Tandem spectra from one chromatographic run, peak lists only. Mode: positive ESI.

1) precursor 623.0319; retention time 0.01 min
331.945 <131>
393.964 <229>
413.971 <151>
415.967 <131>
455.983 <205>
475.990 <241>
477.986 <361>
540.004 <970>
558.015 <317>
623.032 <999>

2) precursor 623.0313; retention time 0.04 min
331.944 <123>
393.964 <230>
413.971 <138>
415.967 <114>
455.983 <174>
475.990 <205>
477.986 <356>
540.004 <908>
558.015 <295>
623.031 <999>

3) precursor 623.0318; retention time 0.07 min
331.945 <110>
393.964 <209>
413.972 <124>
415.966 <120>
455.983 <176>
475.989 <203>
477.986 <358>
540.004 <881>
558.015 <299>
623.031 <999>

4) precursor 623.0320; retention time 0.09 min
331.945 <119>
393.963 <224>
413.971 <153>
415.965 <129>
455.983 <212>
475.990 <233>
477.985 <380>
540.004 <958>
558.015 <317>
623.032 <999>

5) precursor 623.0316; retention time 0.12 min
331.945 <121>
393.964 <227>
413.972 <124>
415.968 <132>
455.982 <186>
475.990 <221>
477.986 <362>
540.004 <930>
558.015 <332>
623.032 <999>

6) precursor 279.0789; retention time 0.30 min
92.020 <189>
108.016 <635>
124.061 <999>
125.062 <77>
155.989 <370>
156.992 <90>
186.014 <326>
204.025 <680>
213.095 <85>
279.077 <168>

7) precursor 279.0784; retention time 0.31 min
92.019 <233>
93.027 <79>
108.016 <726>
122.044 <91>
124.061 <999>
155.989 <509>
186.014 <218>
204.026 <583>
213.096 <188>
279.075 <89>

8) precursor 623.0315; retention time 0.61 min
331.944 <109>
393.965 <217>
413.971 <141>
415.967 <121>
455.982 <176>
475.989 <190>
477.986 <350>
540.004 <898>
558.015 <323>
623.031 <999>

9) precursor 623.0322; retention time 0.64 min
331.944 <101>
393.964 <205>
413.971 <127>
415.967 <121>
455.984 <167>
475.990 <201>
477.986 <340>
540.004 <870>
558.015 <297>
623.032 <999>

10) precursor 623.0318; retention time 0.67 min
331.944 <100>
393.964 <195>
413.971 <150>
415.967 <108>
455.983 <183>
475.991 <198>
477.986 <343>
540.004 <839>
558.015 <298>
623.032 <999>

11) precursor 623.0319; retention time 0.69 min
331.945 <111>
393.964 <237>
413.971 <152>
415.967 <131>
455.983 <194>
475.990 <227>
477.986 <368>
540.004 <980>
558.015 <330>
623.032 <999>

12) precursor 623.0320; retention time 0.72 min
331.944 <108>
393.964 <188>
413.971 <126>
415.968 <127>
455.984 <176>
475.990 <185>
477.986 <331>
540.005 <831>
558.016 <291>
623.032 <999>

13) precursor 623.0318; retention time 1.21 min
331.945 <129>
393.964 <206>
413.971 <136>
415.967 <123>
455.983 <172>
475.991 <173>
477.986 <339>
540.004 <892>
558.015 <288>
623.032 <999>

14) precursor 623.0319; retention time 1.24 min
331.944 <116>
393.964 <201>
413.971 <132>
415.966 <116>
455.983 <191>
475.990 <201>
477.986 <364>
540.004 <922>
558.016 <297>
623.031 <999>

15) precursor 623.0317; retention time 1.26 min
331.945 <110>
393.964 <197>
413.971 <121>
415.966 <123>
455.983 <181>
475.989 <190>
477.986 <331>
540.004 <840>
558.016 <282>
623.032 <999>

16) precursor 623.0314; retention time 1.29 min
331.944 <105>
393.964 <197>
413.971 <124>
415.967 <123>
455.983 <185>
475.990 <212>
477.985 <339>
540.004 <889>
558.015 <287>
623.031 <999>

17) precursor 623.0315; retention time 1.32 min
331.943 <111>
393.964 <213>
413.972 <137>
415.967 <135>
455.983 <186>
475.989 <197>
477.986 <370>
540.004 <877>
558.016 <282>
623.031 <999>

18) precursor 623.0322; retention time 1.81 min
331.945 <101>
393.963 <221>
413.971 <135>
415.968 <121>
455.984 <185>
475.989 <197>
477.986 <367>
540.004 <931>
558.015 <296>
623.032 <999>

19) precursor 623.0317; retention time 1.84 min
331.944 <102>
393.964 <199>
413.972 <110>
415.965 <117>
455.984 <160>
475.990 <196>
477.984 <329>
540.004 <843>
558.015 <289>
623.032 <999>

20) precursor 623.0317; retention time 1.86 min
331.944 <127>
393.964 <213>
413.971 <132>
415.966 <134>
455.983 <162>
475.990 <221>
477.985 <346>
540.005 <910>
558.015 <309>
623.032 <999>

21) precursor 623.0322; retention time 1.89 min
393.964 <223>
413.971 <151>
415.966 <142>
455.983 <193>
475.990 <205>
477.986 <380>
540.004 <941>
541.006 <119>
558.016 <309>
623.032 <999>

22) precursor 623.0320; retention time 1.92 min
331.944 <106>
393.964 <209>
413.971 <116>
415.967 <119>
455.983 <178>
475.990 <195>
477.986 <326>
540.004 <882>
558.016 <318>
623.032 <999>

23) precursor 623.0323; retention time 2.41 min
331.945 <133>
393.964 <210>
413.972 <123>
455.983 <166>
475.991 <191>
477.986 <335>
540.005 <888>
541.007 <113>
558.016 <293>
623.032 <999>

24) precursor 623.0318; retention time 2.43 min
331.945 <136>
393.964 <218>
413.971 <148>
415.967 <119>
455.983 <179>
475.990 <222>
477.986 <363>
540.004 <925>
558.016 <290>
623.032 <999>

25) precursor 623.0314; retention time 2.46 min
331.945 <106>
393.963 <197>
413.972 <108>
415.967 <132>
455.984 <186>
475.991 <187>
477.986 <327>
540.004 <841>
558.015 <284>
623.032 <999>

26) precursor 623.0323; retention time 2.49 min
331.944 <104>
393.964 <208>
413.971 <118>
415.967 <121>
455.982 <178>
475.990 <207>
477.986 <336>
540.004 <851>
558.015 <295>
623.032 <999>

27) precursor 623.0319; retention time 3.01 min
331.944 <104>
393.964 <202>
413.971 <137>
415.966 <147>
455.983 <182>
475.989 <203>
477.986 <365>
540.005 <942>
558.015 <289>
623.032 <999>

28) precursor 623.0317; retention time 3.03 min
331.945 <98>
393.964 <218>
413.970 <130>
415.967 <118>
455.983 <178>
475.990 <206>
477.987 <355>
540.005 <921>
558.014 <291>
623.032 <999>

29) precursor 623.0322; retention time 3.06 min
331.944 <128>
393.964 <220>
413.971 <131>
415.968 <128>
455.982 <197>
475.990 <220>
477.986 <359>
540.004 <907>
558.015 <325>
623.031 <999>

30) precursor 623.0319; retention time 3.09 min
331.944 <121>
393.964 <212>
413.972 <136>
415.967 <124>
455.983 <185>
475.991 <216>
477.986 <351>
540.004 <901>
558.016 <271>
623.031 <999>

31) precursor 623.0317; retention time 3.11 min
331.945 <112>
393.964 <216>
413.970 <133>
415.966 <124>
455.983 <173>
475.990 <211>
477.985 <355>
540.004 <932>
558.015 <289>
623.031 <999>

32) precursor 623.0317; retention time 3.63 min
331.944 <122>
393.965 <188>
413.971 <139>
415.968 <134>
455.983 <176>
475.991 <185>
477.986 <355>
540.004 <918>
558.015 <297>
623.032 <999>

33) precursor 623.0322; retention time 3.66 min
331.944 <128>
393.964 <220>
413.971 <141>
415.967 <147>
455.984 <182>
475.991 <223>
477.985 <359>
540.005 <973>
558.016 <308>
623.032 <999>

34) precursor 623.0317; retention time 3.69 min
331.944 <107>
393.963 <214>
413.971 <134>
415.966 <119>
455.983 <165>
475.989 <197>
477.985 <355>
540.005 <885>
558.015 <281>
623.032 <999>

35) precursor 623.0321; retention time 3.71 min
331.943 <121>
393.964 <195>
413.970 <135>
415.966 <129>
455.983 <189>
475.989 <221>
477.985 <340>
540.004 <877>
558.016 <287>
623.031 <999>

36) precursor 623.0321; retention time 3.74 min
393.964 <220>
413.972 <147>
415.968 <143>
455.983 <199>
475.990 <211>
477.985 <412>
540.004 <917>
541.007 <114>
558.015 <314>
623.031 <999>

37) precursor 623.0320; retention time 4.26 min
331.944 <110>
393.964 <216>
413.971 <148>
415.967 <110>
455.983 <186>
475.991 <227>
477.986 <323>
540.005 <870>
558.014 <296>
623.031 <999>

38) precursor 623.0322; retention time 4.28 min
331.944 <130>
393.963 <241>
413.970 <147>
415.967 <137>
455.983 <215>
475.990 <244>
477.986 <384>
540.004 <945>
558.016 <320>
623.032 <999>

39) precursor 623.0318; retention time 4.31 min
331.944 <123>
393.964 <202>
413.972 <128>
415.968 <132>
455.984 <203>
475.991 <237>
477.986 <384>
540.004 <973>
558.016 <298>
623.032 <999>

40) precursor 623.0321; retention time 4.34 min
331.944 <129>
393.963 <209>
413.971 <147>
415.966 <120>
455.984 <196>
475.990 <212>
477.986 <365>
540.004 <897>
558.016 <324>
623.031 <999>

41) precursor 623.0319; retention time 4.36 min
331.945 <145>
393.964 <209>
413.971 <144>
415.967 <122>
455.983 <209>
475.989 <239>
477.986 <366>
540.004 <949>
558.016 <333>
623.032 <999>

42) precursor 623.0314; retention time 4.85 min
331.944 <112>
393.964 <226>
413.971 <140>
415.966 <125>
455.983 <179>
475.990 <198>
477.986 <335>
540.004 <933>
558.015 <299>
623.032 <999>

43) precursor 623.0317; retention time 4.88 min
393.964 <253>
413.970 <143>
415.967 <130>
455.983 <198>
475.990 <200>
477.986 <369>
540.004 <926>
541.007 <105>
558.015 <328>
623.032 <999>

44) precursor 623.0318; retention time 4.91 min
331.944 <110>
393.964 <248>
413.972 <152>
415.967 <113>
455.983 <185>
475.990 <209>
477.986 <368>
540.004 <941>
558.017 <303>
623.032 <999>

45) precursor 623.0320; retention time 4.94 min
331.944 <101>
393.964 <202>
413.972 <130>
415.965 <118>
455.983 <184>
475.991 <211>
477.986 <352>
540.004 <896>
558.016 <300>
623.032 <999>

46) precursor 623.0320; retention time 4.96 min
331.944 <140>
393.964 <213>
413.971 <154>
415.966 <151>
455.983 <208>
475.989 <245>
477.986 <387>
540.004 <999>
558.015 <327>
623.031 <966>

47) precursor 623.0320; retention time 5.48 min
393.964 <209>
413.972 <128>
415.965 <127>
455.983 <189>
475.989 <221>
477.986 <367>
540.004 <918>
541.006 <114>
558.016 <295>
623.032 <999>

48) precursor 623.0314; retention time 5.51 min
331.944 <127>
393.964 <245>
413.971 <151>
415.968 <144>
455.983 <173>
475.990 <243>
477.986 <387>
540.004 <877>
558.015 <305>
623.032 <999>

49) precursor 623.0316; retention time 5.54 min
331.945 <112>
393.964 <219>
413.972 <151>
415.967 <142>
455.983 <179>
475.991 <199>
477.986 <365>
540.005 <948>
558.016 <278>
623.032 <999>

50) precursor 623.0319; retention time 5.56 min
331.945 <124>
393.965 <230>
413.970 <144>
415.965 <125>
455.983 <189>
475.990 <212>
477.985 <372>
540.004 <937>
558.015 <302>
623.031 <999>

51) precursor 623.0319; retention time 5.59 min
331.945 <117>
393.965 <223>
413.972 <149>
415.967 <142>
455.984 <192>
475.991 <216>
477.986 <383>
540.004 <982>
558.016 <325>
623.031 <999>

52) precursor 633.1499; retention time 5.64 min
223.049 <57>
224.044 <41>
284.993 <44>
355.064 <64>
356.066 <52>
357.061 <98>
358.056 <42>
371.185 <38>
373.094 <41>
633.149 <999>

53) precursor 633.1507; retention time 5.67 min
223.047 <80>
224.050 <84>
225.024 <47>
287.000 <46>
299.052 <51>
356.065 <51>
357.058 <140>
361.025 <47>
373.088 <39>
633.147 <999>

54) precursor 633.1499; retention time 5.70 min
223.046 <40>
225.032 <37>
284.996 <37>
286.995 <52>
299.049 <102>
355.063 <37>
356.060 <83>
357.061 <134>
358.062 <35>
633.151 <999>

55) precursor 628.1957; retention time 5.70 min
223.047 <478>
224.049 <183>
225.027 <381>
281.036 <216>
284.999 <468>
299.051 <534>
355.062 <999>
356.062 <259>
359.022 <303>
625.040 <250>

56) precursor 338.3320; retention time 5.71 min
107.059 <65>
184.868 <58>
256.249 <999>
257.254 <147>
319.290 <48>
338.329 <151>

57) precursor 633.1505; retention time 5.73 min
223.049 <47>
225.046 <53>
226.027 <47>
301.048 <47>
355.062 <50>
356.065 <47>
357.062 <120>
358.063 <52>
361.025 <44>
633.150 <999>

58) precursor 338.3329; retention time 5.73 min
111.050 <31>
256.249 <999>
257.256 <227>
296.319 <33>
338.334 <150>

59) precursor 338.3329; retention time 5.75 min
95.057 <36>
97.071 <43>
184.870 <36>
256.249 <999>
257.256 <106>
296.318 <69>
338.331 <164>

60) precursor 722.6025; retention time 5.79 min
105.041 <82>
137.034 <54>
685.433 <53>
720.734 <61>
722.604 <999>

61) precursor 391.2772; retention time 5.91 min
149.000 <999>
150.003 <135>
184.868 <57>
391.273 <78>

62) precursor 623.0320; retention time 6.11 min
351.953 <102>
393.964 <203>
413.971 <140>
415.967 <135>
455.983 <174>
475.990 <221>
477.986 <353>
540.004 <925>
558.015 <294>
623.031 <999>

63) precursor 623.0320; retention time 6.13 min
393.963 <180>
413.970 <113>
415.966 <110>
455.982 <175>
475.990 <149>
477.986 <314>
540.004 <806>
541.006 <97>
558.016 <265>
623.032 <999>

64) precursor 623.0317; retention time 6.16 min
331.944 <96>
393.964 <180>
413.972 <131>
415.966 <122>
455.983 <176>
475.990 <177>
477.986 <339>
540.004 <852>
558.016 <282>
623.032 <999>

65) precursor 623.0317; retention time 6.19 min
331.945 <107>
393.964 <222>
413.972 <117>
415.967 <113>
455.982 <187>
475.990 <183>
477.986 <352>
540.004 <907>
558.016 <302>
623.032 <999>

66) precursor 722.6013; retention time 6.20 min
105.041 <90>
135.093 <38>
184.870 <41>
295.108 <37>
311.283 <49>
600.522 <83>
720.737 <89>
722.602 <999>

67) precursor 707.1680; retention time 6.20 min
184.869 <51>
285.998 <52>
299.055 <58>
355.062 <59>
356.065 <93>
357.056 <54>
359.019 <64>
361.023 <61>
704.625 <66>
707.171 <999>

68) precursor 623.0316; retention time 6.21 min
331.944 <133>
393.964 <222>
413.971 <147>
415.966 <131>
455.984 <187>
475.991 <233>
477.986 <369>
540.004 <991>
558.015 <333>
623.032 <999>

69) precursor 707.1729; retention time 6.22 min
167.031 <55>
223.046 <55>
299.053 <94>
301.046 <89>
355.060 <85>
356.066 <102>
357.056 <119>
360.022 <66>
705.670 <75>
707.171 <999>

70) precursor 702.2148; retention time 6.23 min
223.048 <316>
225.028 <138>
284.997 <210>
299.051 <366>
355.061 <999>
356.059 <196>
357.057 <179>
359.022 <371>
371.094 <227>
429.087 <126>

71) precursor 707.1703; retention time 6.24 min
223.048 <54>
224.047 <42>
299.048 <34>
355.060 <62>
356.065 <73>
357.060 <82>
358.060 <40>
361.017 <60>
373.090 <38>
707.170 <999>

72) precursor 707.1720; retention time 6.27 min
223.047 <80>
299.053 <65>
355.060 <58>
356.063 <65>
357.059 <114>
358.061 <49>
359.018 <34>
373.089 <40>
431.086 <53>
707.172 <999>

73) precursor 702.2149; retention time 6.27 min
223.048 <365>
284.997 <327>
299.050 <514>
341.008 <181>
355.062 <999>
356.064 <365>
359.021 <530>
360.019 <198>
371.096 <243>
429.083 <271>

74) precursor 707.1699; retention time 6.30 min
223.049 <73>
284.996 <44>
286.994 <40>
299.051 <59>
300.049 <42>
355.061 <74>
356.062 <63>
357.059 <152>
361.019 <54>
707.171 <999>

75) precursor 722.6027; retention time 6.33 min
104.034 <141>
105.042 <77>
311.137 <41>
600.526 <75>
685.437 <56>
686.451 <43>
720.738 <180>
722.602 <999>

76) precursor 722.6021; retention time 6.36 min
104.032 <75>
105.041 <177>
311.132 <45>
311.282 <50>
601.538 <46>
685.425 <72>
719.683 <62>
720.742 <94>
722.602 <999>

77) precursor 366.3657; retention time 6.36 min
146.094 <40>
199.950 <47>
284.283 <999>
285.285 <150>
366.363 <256>

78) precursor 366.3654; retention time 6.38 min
237.092 <42>
284.282 <999>
285.287 <189>
366.364 <270>

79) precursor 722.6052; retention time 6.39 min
104.033 <44>
105.041 <95>
600.530 <59>
685.438 <32>
719.657 <33>
720.642 <46>
720.726 <65>
722.600 <999>

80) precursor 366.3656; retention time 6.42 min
177.109 <50>
284.285 <999>
285.286 <161>
309.157 <59>
364.351 <51>
366.364 <279>

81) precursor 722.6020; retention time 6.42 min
104.034 <65>
105.041 <71>
190.882 <65>
284.800 <52>
600.524 <100>
639.678 <65>
719.672 <52>
720.666 <78>
720.739 <122>
722.603 <999>

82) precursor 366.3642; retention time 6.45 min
128.081 <50>
146.093 <54>
284.283 <999>
285.287 <156>
366.364 <286>

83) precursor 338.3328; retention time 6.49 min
83.053 <186>
95.056 <220>
97.035 <164>
100.048 <160>
107.057 <210>
121.075 <262>
135.093 <201>
256.249 <999>
257.253 <286>
338.334 <579>

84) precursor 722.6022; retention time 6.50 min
104.034 <99>
105.041 <155>
197.059 <59>
224.088 <44>
663.447 <45>
685.434 <73>
719.711 <49>
720.549 <45>
720.737 <119>
722.600 <999>

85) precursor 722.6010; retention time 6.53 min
104.033 <76>
105.041 <126>
600.534 <60>
685.438 <115>
719.692 <49>
720.738 <120>
722.600 <999>

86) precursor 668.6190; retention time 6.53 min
184.871 <71>
237.100 <71>
283.252 <650>
284.253 <178>
311.284 <999>
312.288 <409>
359.016 <60>
666.615 <83>
666.675 <53>
668.618 <397>

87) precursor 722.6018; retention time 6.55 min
104.033 <97>
105.042 <63>
123.018 <47>
123.054 <62>
209.061 <47>
600.523 <54>
686.437 <53>
720.670 <89>
720.747 <171>
722.601 <999>

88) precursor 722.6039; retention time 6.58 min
100.082 <61>
104.034 <95>
105.042 <185>
111.053 <68>
600.531 <109>
685.435 <76>
719.678 <101>
720.679 <61>
720.739 <157>
722.600 <999>

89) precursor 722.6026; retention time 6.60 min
104.034 <147>
105.043 <102>
151.051 <48>
190.882 <58>
343.207 <49>
495.264 <61>
719.736 <63>
720.505 <57>
720.737 <111>
722.600 <999>

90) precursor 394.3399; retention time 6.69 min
134.071 <122>
135.073 <23>
149.000 <23>
322.240 <56>
323.244 <30>
335.202 <23>
394.340 <999>

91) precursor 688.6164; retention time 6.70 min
190.883 <45>
330.306 <42>
600.523 <38>
601.525 <27>
618.537 <34>
685.440 <100>
685.693 <23>
686.442 <51>
686.671 <36>
688.616 <999>

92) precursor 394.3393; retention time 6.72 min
134.071 <134>
149.000 <43>
322.243 <52>
323.248 <43>
392.270 <34>
394.340 <999>

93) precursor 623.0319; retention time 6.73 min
331.944 <120>
393.964 <211>
413.970 <136>
415.967 <141>
455.983 <203>
475.990 <226>
477.986 <345>
540.004 <937>
558.015 <324>
623.031 <999>

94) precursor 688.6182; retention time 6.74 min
155.024 <28>
237.096 <28>
330.304 <48>
600.599 <29>
601.537 <27>
619.544 <36>
685.445 <85>
686.446 <84>
686.644 <31>
688.618 <999>

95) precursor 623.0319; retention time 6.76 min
331.944 <122>
393.964 <224>
413.970 <155>
415.967 <129>
455.983 <179>
475.990 <179>
477.985 <362>
540.005 <866>
558.015 <276>
623.032 <999>

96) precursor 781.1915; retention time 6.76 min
223.047 <93>
225.031 <76>
284.998 <91>
299.050 <98>
300.049 <81>
355.062 <220>
356.059 <162>
357.061 <173>
359.023 <115>
781.192 <999>

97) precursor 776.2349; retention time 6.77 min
223.047 <312>
284.998 <227>
297.072 <121>
299.050 <416>
355.061 <999>
356.063 <390>
357.059 <177>
359.020 <416>
371.095 <296>
429.085 <247>

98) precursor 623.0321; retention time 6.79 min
331.944 <115>
393.964 <242>
413.972 <138>
415.966 <113>
455.983 <182>
475.991 <210>
477.986 <357>
540.004 <911>
558.015 <310>
623.032 <999>

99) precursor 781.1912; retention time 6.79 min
223.046 <94>
284.997 <73>
299.054 <106>
300.048 <89>
355.061 <209>
356.062 <185>
357.060 <194>
359.020 <109>
361.018 <91>
781.191 <999>

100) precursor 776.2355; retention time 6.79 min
223.047 <292>
284.999 <299>
299.050 <583>
300.054 <182>
355.062 <999>
356.062 <433>
357.061 <294>
359.018 <457>
371.093 <286>
429.083 <267>

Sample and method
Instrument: impact HD
Study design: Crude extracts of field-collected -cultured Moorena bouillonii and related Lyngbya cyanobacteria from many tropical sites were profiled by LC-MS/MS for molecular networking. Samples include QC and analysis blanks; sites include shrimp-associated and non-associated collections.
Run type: blank
Project: Moorena bouillonii extracts
Keywords: Cyanobacterium, Moorena bouillonii
